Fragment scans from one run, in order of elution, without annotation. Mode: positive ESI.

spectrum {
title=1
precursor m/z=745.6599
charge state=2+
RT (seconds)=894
# Peak m/z  rel_int
57.209  5
59.049  9
74.070  6
79.646  7
105.070  43
117.070  14
124.467  7
131.086  23
160.303  7
171.117  7
230.643  9
231.059  8
322.053  8
355.298  16
383.312  11
384.326  100
385.330  34
400.339  11
401.352  61
402.356  12
664.584  11
665.595  13
}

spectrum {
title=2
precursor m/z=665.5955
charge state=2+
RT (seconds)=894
# Peak m/z  rel_int
50.116  4
57.380  4
57.684  4
59.049  5
59.478  4
99.435  5
100.112  87
101.018  4
105.070  20
113.905  4
117.070  13
117.138  16
131.085  11
147.574  5
153.034  6
170.622  6
171.758  5
204.871  5
204.949  5
234.161  5
295.585  6
364.357  24
366.373  24
381.383  100
383.399  96
384.326  37
647.644  68
}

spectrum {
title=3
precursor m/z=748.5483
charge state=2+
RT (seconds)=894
# Peak m/z  rel_int
95.086  3
105.070  25
106.073  9
117.070  16
118.073  5
122.096  5
131.085  19
132.089  8
143.085  3
145.101  7
146.104  4
159.117  3
173.133  5
184.073  36
355.299  9
356.303  16
357.304  8
367.299  5
368.305  4
384.276  3
384.326  53
385.329  100
386.332  53
401.352  27
402.356  58
403.359  36
666.597  5
667.604  28
}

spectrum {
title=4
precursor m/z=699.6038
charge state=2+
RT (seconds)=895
# Peak m/z  rel_int
59.868  6
64.355  8
88.753  10
91.998  19
93.374  7
105.070  70
112.488  10
117.069  12
118.967  8
122.096  13
126.388  8
131.086  23
145.101  15
155.085  9
182.067  9
212.653  8
225.281  8
349.716  10
355.298  21
382.308  43
384.326  100
399.336  26
400.318  11
401.352  44
417.346  29
483.031  10
663.577  20
708.771  11
}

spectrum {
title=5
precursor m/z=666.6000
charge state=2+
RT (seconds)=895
# Peak m/z  rel_int
54.068  10
61.313  11
77.542  12
88.899  17
100.112  94
101.115  16
105.070  24
117.070  18
117.138  29
118.063  12
120.892  13
215.395  16
331.885  14
353.122  16
364.356  17
366.377  19
367.379  23
381.382  56
382.385  71
383.399  52
384.327  18
384.400  72
385.329  31
508.988  16
539.364  14
556.469  15
648.649  100
}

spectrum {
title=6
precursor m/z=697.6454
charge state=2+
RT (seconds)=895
# Peak m/z  rel_int
51.461  13
55.754  12
68.114  13
68.131  12
77.516  13
91.998  26
100.112  100
102.228  15
114.007  15
161.205  15
163.796  16
221.767  13
356.368  16
364.356  31
379.369  31
381.383  85
394.007  16
397.378  56
467.149  20
505.313  19
643.611  34
661.626  25
677.985  20
}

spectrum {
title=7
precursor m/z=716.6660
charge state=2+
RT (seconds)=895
# Peak m/z  rel_int
50.900  11
105.070  60
107.672  15
117.070  17
143.169  14
183.764  16
279.020  16
355.300  18
358.311  20
384.325  97
386.341  100
401.350  41
403.364  39
457.253  16
643.298  16
645.087  16
710.592  17
}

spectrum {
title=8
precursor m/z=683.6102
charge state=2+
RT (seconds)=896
# Peak m/z  rel_int
55.054  2
81.070  2
83.085  4
100.112  63
101.115  23
105.070  16
117.070  6
117.138  14
118.142  4
131.085  8
145.101  3
355.301  8
364.358  9
365.360  24
366.363  16
367.298  3
381.383  44
382.387  100
383.390  64
384.325  44
401.352  14
645.624  3
647.635  96
}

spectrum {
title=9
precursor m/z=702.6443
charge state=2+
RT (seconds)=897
# Peak m/z  rel_int
81.070  2
95.085  4
105.070  32
106.073  6
117.070  19
118.073  5
120.081  2
122.097  3
131.085  21
132.089  5
143.085  4
145.101  8
159.117  4
173.132  3
187.148  3
195.117  2
201.164  4
215.179  2
355.299  11
356.301  13
358.311  8
367.299  4
368.303  5
384.325  73
385.329  100
401.352  33
402.355  43
666.600  11
}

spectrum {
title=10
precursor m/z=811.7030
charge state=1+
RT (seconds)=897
# Peak m/z  rel_int
87.984  3
91.991  6
111.092  100
174.215  3
184.073  19
190.788  3
347.404  3
}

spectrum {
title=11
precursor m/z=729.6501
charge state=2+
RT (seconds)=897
# Peak m/z  rel_int
77.546  4
105.070  43
109.101  5
117.070  27
122.096  11
131.085  38
145.101  13
155.085  5
157.101  5
159.117  4
173.132  6
187.148  5
201.163  6
215.179  4
355.299  15
355.407  4
367.298  7
383.331  18
384.326  100
385.329  7
395.332  4
401.301  6
401.352  49
402.358  5
412.356  87
429.384  37
693.626  12
697.947  4
}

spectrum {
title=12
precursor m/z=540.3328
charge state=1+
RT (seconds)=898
# Peak m/z  rel_int
68.879  84
87.165  77
103.187  83
103.336  85
176.844  90
264.844  100
}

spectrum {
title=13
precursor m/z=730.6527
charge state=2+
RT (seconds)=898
# Peak m/z  rel_int
59.049  2
95.086  3
105.070  45
117.070  12
122.096  6
131.085  14
145.102  6
187.148  2
355.296  8
367.299  4
384.326  62
385.329  11
386.341  100
401.352  27
402.356  5
403.368  22
412.359  7
413.361  10
429.382  4
430.386  4
667.613  8
}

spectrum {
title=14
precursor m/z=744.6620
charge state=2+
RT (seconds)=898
# Peak m/z  rel_int
52.054  6
55.966  6
59.049  6
73.810  7
78.971  6
105.070  64
117.070  13
120.080  9
122.096  16
131.086  19
143.833  7
215.520  8
226.764  8
260.964  6
284.614  8
355.298  17
365.284  10
382.310  26
384.325  100
386.339  29
399.338  35
400.321  11
401.351  45
417.347  27
431.445  8
663.578  30
681.594  10
766.496  9
}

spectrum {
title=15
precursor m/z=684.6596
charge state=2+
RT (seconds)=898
# Peak m/z  rel_int
71.883  9
87.348  9
100.112  66
101.115  26
105.070  30
117.070  19
118.141  11
131.085  25
132.089  13
145.101  11
182.728  9
187.025  10
202.167  10
280.562  11
355.299  13
356.304  16
365.358  11
366.365  23
381.381  43
382.387  72
383.391  79
384.325  51
384.393  48
385.329  88
402.356  33
570.429  11
648.638  100
696.253  13
}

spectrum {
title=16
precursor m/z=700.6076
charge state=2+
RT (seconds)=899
# Peak m/z  rel_int
51.268  17
52.961  18
55.892  16
70.657  20
72.695  21
77.519  25
78.595  23
93.295  19
105.070  94
106.073  29
116.319  20
118.159  24
121.138  24
129.259  23
131.085  47
145.518  26
146.402  22
149.606  22
272.791  30
340.763  27
383.312  43
384.325  71
385.328  100
401.356  26
402.353  47
484.913  28
}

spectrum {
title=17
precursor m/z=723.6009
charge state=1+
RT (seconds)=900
# Peak m/z  rel_int
229.189  1
405.850  2
436.181  2
723.600  100
}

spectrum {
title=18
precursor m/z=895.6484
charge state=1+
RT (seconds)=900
# Peak m/z  rel_int
98.898  5
105.080  5
116.968  45
116.991  5
157.006  5
174.006  5
195.036  100
220.225  6
267.733  5
279.155  5
330.833  5
345.137  5
368.235  5
431.053  6
450.788  6
625.820  6
657.655  6
691.862  6
695.767  6
696.345  7
813.265  6
}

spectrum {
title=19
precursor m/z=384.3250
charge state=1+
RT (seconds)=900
# Peak m/z  rel_int
59.024  53
73.028  100
85.111  57
103.075  72
349.092  60
}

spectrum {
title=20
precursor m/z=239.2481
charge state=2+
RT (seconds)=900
# Peak m/z  rel_int
83.005  2
89.060  4
111.944  2
116.968  3
120.828  2
120.925  2
157.170  12
174.916  2
202.615  2
229.839  2
239.248  100
}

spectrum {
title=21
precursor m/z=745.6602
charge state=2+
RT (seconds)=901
# Peak m/z  rel_int
52.332  5
59.049  5
60.363  6
73.346  5
74.890  5
91.998  9
97.626  6
105.070  27
117.070  12
120.090  6
122.097  10
127.605  6
131.085  17
160.052  7
333.005  6
351.493  6
355.298  12
382.310  10
383.314  9
384.326  100
385.329  17
399.335  10
400.340  9
401.354  54
402.351  10
664.583  15
665.594  12
779.611  6
}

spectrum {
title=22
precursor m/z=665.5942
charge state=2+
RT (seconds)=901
# Peak m/z  rel_int
59.049  4
99.092  5
100.112  86
103.204  6
105.070  11
117.070  9
117.138  18
121.090  4
131.085  10
145.469  4
242.242  5
247.588  4
247.846  5
355.303  5
364.357  25
366.372  21
381.384  90
383.399  100
384.325  30
647.640  58
}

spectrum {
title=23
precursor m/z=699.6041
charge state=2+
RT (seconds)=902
# Peak m/z  rel_int
60.171  6
64.873  8
66.709  6
67.557  7
91.992  17
105.070  53
110.870  7
117.070  15
117.912  7
122.096  19
131.086  26
201.164  8
219.151  9
239.180  9
260.337  9
355.296  11
365.283  8
382.312  40
384.325  100
399.335  36
400.320  10
401.353  42
417.347  21
558.310  11
620.208  9
663.579  16
}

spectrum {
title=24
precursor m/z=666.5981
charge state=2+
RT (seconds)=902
# Peak m/z  rel_int
55.551  8
59.050  11
99.127  8
100.112  100
101.115  13
105.070  16
117.138  18
131.085  12
174.047  12
364.357  17
365.361  15
366.371  20
367.376  17
381.383  64
382.386  75
383.398  35
384.326  13
384.402  53
385.325  21
613.044  12
648.650  71
}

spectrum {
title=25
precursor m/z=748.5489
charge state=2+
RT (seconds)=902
# Peak m/z  rel_int
105.070  28
106.073  9
117.070  17
118.073  8
122.097  5
131.085  22
132.089  9
143.086  3
145.101  7
146.105  4
184.073  30
187.148  4
201.163  4
215.179  3
355.299  8
356.303  13
357.307  6
367.299  3
368.301  7
369.305  3
384.326  50
385.329  100
386.332  59
401.352  27
402.356  58
403.358  32
666.599  3
667.604  27
}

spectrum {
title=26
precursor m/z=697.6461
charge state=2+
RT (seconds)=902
# Peak m/z  rel_int
62.654  20
62.863  16
88.343  21
91.991  46
97.650  18
100.112  100
103.291  22
141.153  19
168.090  24
266.521  18
272.355  19
316.638  23
379.367  31
381.383  88
397.379  69
405.604  22
643.612  39
661.623  46
}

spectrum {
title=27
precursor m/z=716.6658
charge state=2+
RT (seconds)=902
# Peak m/z  rel_int
56.155  12
59.049  14
63.380  11
72.996  13
83.188  12
105.070  54
213.851  14
257.058  15
358.311  25
384.326  73
386.341  100
401.352  22
482.348  16
484.491  17
}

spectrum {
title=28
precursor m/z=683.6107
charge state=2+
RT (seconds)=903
# Peak m/z  rel_int
55.054  3
83.085  5
91.991  3
100.112  63
101.109  2
101.115  18
105.070  12
117.070  7
117.139  12
118.142  3
122.096  2
131.086  10
145.101  2
159.117  3
201.163  2
355.301  4
364.357  9
365.360  23
366.363  15
367.300  3
381.383  42
382.387  88
383.390  63
384.325  46
401.353  14
645.624  4
647.635  100
}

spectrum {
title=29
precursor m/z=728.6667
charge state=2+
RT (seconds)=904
# Peak m/z  rel_int
79.477  11
100.112  13
105.070  26
113.543  10
117.837  10
120.085  9
131.086  21
139.317  12
197.184  12
238.464  11
295.555  13
296.488  12
318.157  12
344.244  12
382.389  19
383.392  21
384.327  100
401.353  33
647.631  35
696.162  12
}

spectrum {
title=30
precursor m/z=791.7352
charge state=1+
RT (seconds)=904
# Peak m/z  rel_int
58.804  3
78.834  3
97.568  3
111.092  100
120.420  4
120.943  4
133.552  3
162.558  4
483.356  4
}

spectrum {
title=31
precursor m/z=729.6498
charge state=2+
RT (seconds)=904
# Peak m/z  rel_int
95.085  4
105.070  48
110.545  5
117.070  30
121.495  4
122.096  7
131.086  34
141.210  4
143.085  6
145.101  14
151.100  5
159.116  7
173.132  8
180.790  4
187.148  6
215.180  7
355.299  15
383.330  12
384.326  100
385.326  10
395.329  5
401.352  42
402.355  4
412.357  88
429.383  41
662.556  4
693.627  17
741.535  4
}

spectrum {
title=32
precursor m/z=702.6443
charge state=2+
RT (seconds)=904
# Peak m/z  rel_int
81.070  4
83.085  3
95.085  3
105.070  33
106.073  6
117.070  19
118.073  4
122.096  5
131.085  26
132.089  6
143.085  3
145.101  9
146.104  4
157.101  3
159.117  5
173.133  5
187.148  4
201.163  4
355.299  11
356.302  15
358.310  10
367.299  5
368.301  5
384.326  78
385.329  100
401.352  35
402.356  43
666.601  14
}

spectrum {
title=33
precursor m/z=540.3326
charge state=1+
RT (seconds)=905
# Peak m/z  rel_int
70.037  96
89.015  91
204.037  85
236.808  98
302.702  88
355.196  86
503.996  100
}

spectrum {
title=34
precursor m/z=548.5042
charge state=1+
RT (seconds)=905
# Peak m/z  rel_int
59.049  33
229.161  21
365.320  87
383.332  100
405.969  18
}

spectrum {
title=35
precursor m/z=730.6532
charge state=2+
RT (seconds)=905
# Peak m/z  rel_int
59.049  3
81.070  2
105.070  47
117.070  10
122.096  7
131.086  13
145.101  6
355.301  8
367.299  3
384.326  68
385.332  6
386.341  100
401.352  27
402.356  3
403.368  20
412.355  5
413.361  7
430.387  4
667.614  6
}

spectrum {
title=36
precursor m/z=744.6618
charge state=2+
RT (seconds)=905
# Peak m/z  rel_int
57.580  7
61.889  7
69.648  7
105.070  51
109.101  8
114.572  8
117.070  17
122.096  17
126.256  7
131.086  29
187.595  7
215.178  10
225.157  7
355.299  15
382.310  39
384.325  100
386.342  38
399.337  32
400.320  16
401.353  42
417.348  22
441.920  8
505.039  8
507.634  8
518.029  8
518.634  7
663.576  28
681.588  10
}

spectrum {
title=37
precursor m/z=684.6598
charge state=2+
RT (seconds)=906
# Peak m/z  rel_int
69.519  9
100.112  70
101.115  28
105.070  32
117.070  27
117.139  13
121.118  12
131.086  30
185.232  11
188.201  10
203.641  9
215.182  13
234.454  9
356.300  15
365.360  16
366.363  21
376.500  12
381.383  28
382.147  10
382.386  74
383.389  88
384.324  49
384.393  35
385.329  100
401.354  25
402.357  32
584.237  11
648.636  96
}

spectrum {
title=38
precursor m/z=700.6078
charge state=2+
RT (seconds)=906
# Peak m/z  rel_int
52.750  23
55.199  23
56.041  23
77.840  24
80.201  24
89.731  24
91.999  52
104.027  24
105.070  100
111.846  24
117.069  38
120.803  28
127.023  26
131.086  50
133.494  28
144.247  24
174.368  24
196.141  24
327.045  29
383.312  32
384.325  82
385.330  74
400.338  54
401.356  36
402.353  34
501.536  28
526.886  34
535.279  35
}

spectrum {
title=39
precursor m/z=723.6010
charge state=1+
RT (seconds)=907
# Peak m/z  rel_int
59.049  3
164.140  1
272.013  1
336.165  1
557.456  2
723.600  100
}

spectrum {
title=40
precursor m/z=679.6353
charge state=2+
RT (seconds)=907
# Peak m/z  rel_int
61.512  10
63.378  12
92.011  14
100.112  68
103.275  14
147.292  14
265.938  16
379.367  43
381.383  100
397.379  26
571.265  12
579.638  15
643.613  33
661.626  44
}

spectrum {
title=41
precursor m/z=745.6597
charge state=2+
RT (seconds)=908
# Peak m/z  rel_int
58.342  5
72.943  5
73.032  5
105.070  25
106.073  10
117.070  17
120.469  7
122.096  8
131.085  18
144.171  6
144.552  7
145.101  7
151.720  6
295.410  6
307.682  7
327.289  7
329.519  6
355.299  9
367.299  7
384.325  100
385.329  15
401.353  66
402.356  17
559.493  9
664.580  13
665.597  17
682.592  10
}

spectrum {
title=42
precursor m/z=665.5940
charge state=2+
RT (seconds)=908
# Peak m/z  rel_int
59.049  5
61.289  3
62.054  3
75.838  4
83.085  5
85.895  4
100.112  100
101.722  3
105.070  13
113.376  4
117.070  10
117.138  16
119.320  4
121.895  4
131.085  11
272.651  4
355.298  6
364.356  23
364.425  4
366.372  22
381.384  90
383.399  84
384.325  26
647.644  64
}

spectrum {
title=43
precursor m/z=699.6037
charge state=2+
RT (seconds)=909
# Peak m/z  rel_int
58.044  10
61.262  8
74.904  10
80.142  10
105.070  100
117.070  16
121.087  13
122.096  18
131.085  39
155.164  11
169.100  16
174.044  10
174.253  9
180.978  10
215.177  11
226.268  11
234.063  9
264.755  11
346.686  10
355.298  14
382.311  31
384.325  91
399.337  27
400.318  12
401.352  36
417.346  23
481.494  11
663.584  18
}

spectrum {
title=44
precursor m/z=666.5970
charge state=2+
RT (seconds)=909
# Peak m/z  rel_int
53.095  10
57.391  10
65.770  11
67.906  12
72.296  12
74.598  12
100.112  100
100.702  12
105.070  26
117.139  27
120.035  11
121.085  12
124.311  14
140.715  15
144.242  12
246.895  13
303.599  13
324.604  14
365.361  17
366.371  13
381.384  53
382.386  64
383.399  61
384.403  71
385.018  13
385.330  23
393.002  14
648.646  96
}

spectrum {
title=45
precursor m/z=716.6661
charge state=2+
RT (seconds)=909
# Peak m/z  rel_int
50.251  9
53.035  9
58.202  10
58.781  9
59.755  10
63.315  9
73.979  12
105.070  56
107.283  11
117.070  15
124.509  12
141.704  12
201.779  15
251.811  15
269.904  12
339.766  11
355.102  12
355.144  13
358.310  25
372.328  16
384.326  98
386.342  100
401.352  32
446.350  14
484.469  16
506.064  12
667.612  13
689.239  14
}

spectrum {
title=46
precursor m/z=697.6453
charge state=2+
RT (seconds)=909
# Peak m/z  rel_int
55.288  16
67.090  18
68.473  17
75.347  17
100.112  100
103.688  19
110.322  18
117.138  27
127.113  22
146.502  19
180.352  20
199.372  19
280.058  19
364.357  34
379.366  52
381.383  96
397.378  64
434.665  23
643.612  40
648.960  26
661.623  30
}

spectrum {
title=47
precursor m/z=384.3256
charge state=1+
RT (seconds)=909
# Peak m/z  rel_int
57.070  56
59.049  100
100.045  52
121.091  48
131.928  54
162.964  52
}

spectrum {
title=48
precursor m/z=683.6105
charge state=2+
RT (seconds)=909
# Peak m/z  rel_int
81.070  2
83.086  4
95.086  2
97.101  2
100.112  61
101.115  19
102.119  2
105.070  16
109.101  2
117.070  7
117.138  13
118.142  5
131.085  12
145.101  3
355.300  6
364.358  10
365.361  20
366.363  15
367.301  3
381.384  44
382.387  92
383.390  61
384.326  47
401.351  15
645.628  3
647.635  100
}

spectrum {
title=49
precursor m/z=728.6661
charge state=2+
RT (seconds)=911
# Peak m/z  rel_int
58.961  8
60.343  9
61.678  9
77.652  9
89.811  10
91.228  9
100.112  14
105.070  20
125.056  9
131.086  15
174.512  10
238.473  11
261.204  10
272.973  10
382.387  20
383.392  14
384.326  100
401.355  44
447.795  10
647.635  21
696.102  12
}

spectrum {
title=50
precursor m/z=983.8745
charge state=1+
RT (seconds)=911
# Peak m/z  rel_int
105.070  14
250.109  15
259.998  16
301.179  15
355.304  23
384.326  100
401.352  65
473.150  15
480.784  16
636.642  16
665.591  25
}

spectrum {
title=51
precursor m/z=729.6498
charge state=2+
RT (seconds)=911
# Peak m/z  rel_int
68.580  5
95.085  5
105.070  40
109.101  5
117.070  21
122.096  10
131.086  37
145.101  10
157.101  5
159.117  6
171.117  4
173.133  5
187.147  7
201.165  6
300.234  5
355.299  14
356.341  5
383.331  14
384.326  100
385.330  15
401.353  53
402.357  8
412.357  81
429.387  32
443.617  5
529.961  5
693.625  12
702.722  5
}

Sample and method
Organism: Homo sapiens
Instrument: Thermo Q Exactive Orbitrap
Preparation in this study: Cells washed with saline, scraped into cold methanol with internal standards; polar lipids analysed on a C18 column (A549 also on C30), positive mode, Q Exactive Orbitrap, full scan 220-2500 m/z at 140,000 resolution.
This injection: strain: A549; genotype: wild type; treatment: 13C3 serine tracer; time: 24 hours; method: reversed phase C30, positive mode; material: lung cancer cells
Study: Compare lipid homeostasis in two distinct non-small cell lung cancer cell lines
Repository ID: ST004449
